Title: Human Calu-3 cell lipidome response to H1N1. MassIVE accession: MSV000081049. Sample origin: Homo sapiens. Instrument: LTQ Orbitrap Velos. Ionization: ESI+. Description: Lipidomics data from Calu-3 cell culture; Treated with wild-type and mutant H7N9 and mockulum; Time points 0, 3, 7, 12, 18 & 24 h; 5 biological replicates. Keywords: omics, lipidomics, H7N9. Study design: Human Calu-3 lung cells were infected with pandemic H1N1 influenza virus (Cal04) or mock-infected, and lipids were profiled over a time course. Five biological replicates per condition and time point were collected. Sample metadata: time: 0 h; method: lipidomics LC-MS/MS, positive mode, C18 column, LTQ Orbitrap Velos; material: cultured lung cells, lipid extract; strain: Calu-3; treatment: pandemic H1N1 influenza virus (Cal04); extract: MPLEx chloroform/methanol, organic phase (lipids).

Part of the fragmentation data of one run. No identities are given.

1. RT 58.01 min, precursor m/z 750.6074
strong (>30%): 186.033 185.021 183.988
medium (5-30%): 732.735 484.392 390.314 364.416 187.150
weak (<5%): 707.696 706.993 692.668 387.377 166.170

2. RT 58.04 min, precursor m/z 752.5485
strong (>30%): 389.326 364.229
medium (5-30%): 734.648 392.363 390.285

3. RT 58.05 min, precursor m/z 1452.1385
strong (>30%): 746.693 732.713 720.679 706.708
medium (5-30%): 931.966 747.703 734.639
weak (<5%): 915.810 863.263

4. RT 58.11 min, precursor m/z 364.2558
strong (>30%): 267.300
medium (5-30%): 284.308 280.309 244.229 127.045 95.117
weak (<5%): 209.156

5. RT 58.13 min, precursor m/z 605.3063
strong (>30%): 605.306 335.173 279.111 271.202
medium (5-30%): 493.183 361.092 343.081 297.121 243.171 241.059 223.049 215.140 213.161 193.039 159.078
weak (<5%): 549.248 437.123 417.154 399.143 353.183 281.126 225.065 215.081 205.038 197.130 159.019 147.115 121.100

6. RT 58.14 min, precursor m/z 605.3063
strong (>30%): 549.330 493.278 335.193 297.134 279.112 271.186
medium (5-30%): 437.158 399.234 353.255 343.118 241.068 223.044 215.157
weak (<5%): 485.288 429.388 361.106 281.217 243.253 225.173 213.114 205.062 159.101

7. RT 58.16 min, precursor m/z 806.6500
strong (>30%): 747.615 623.380 184.104
medium (5-30%): 789.679 788.384 774.726 763.638 735.564 665.612 656.684 648.479 643.182 552.427 542.421 524.289 523.504 233.220
weak (<5%): 637.740 448.778

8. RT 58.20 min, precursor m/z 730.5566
strong (>30%): 341.291 340.288 339.285 184.071
medium (5-30%): 392.277 391.275 390.272
weak (<5%): 730.565 712.542 293.299 292.297 265.248 95.084

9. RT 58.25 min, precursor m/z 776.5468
strong (>30%): 385.269 184.071
medium (5-30%): 392.288 294.312 186.075 185.074
weak (<5%): 423.096 187.078 159.114 145.099 131.084 124.998 119.084 112.129 105.069 93.069 91.053

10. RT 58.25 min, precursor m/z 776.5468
strong (>30%): 392.388 385.348
medium (5-30%): 758.590 733.740 635.644 184.083
weak (<5%): 734.544 591.660 186.138

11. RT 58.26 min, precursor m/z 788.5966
strong (>30%): 184.000
medium (5-30%): 779.101 745.637 729.633 482.436 197.979 184.982
weak (<5%): 781.883 780.743 730.661 728.729 651.736 628.549 608.748 564.979 549.616 532.456 490.526 489.420 487.261 463.951

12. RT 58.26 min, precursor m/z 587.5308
strong (>30%): 135.115 123.115 121.100 109.100 97.100 95.084 93.069
medium (5-30%): 587.533 569.522 305.280 184.069 163.146 161.130 151.146 149.130 147.115 137.130 137.094 133.099 123.079 119.084 111.116 111.079 107.084 105.068 97.064 95.049 91.053
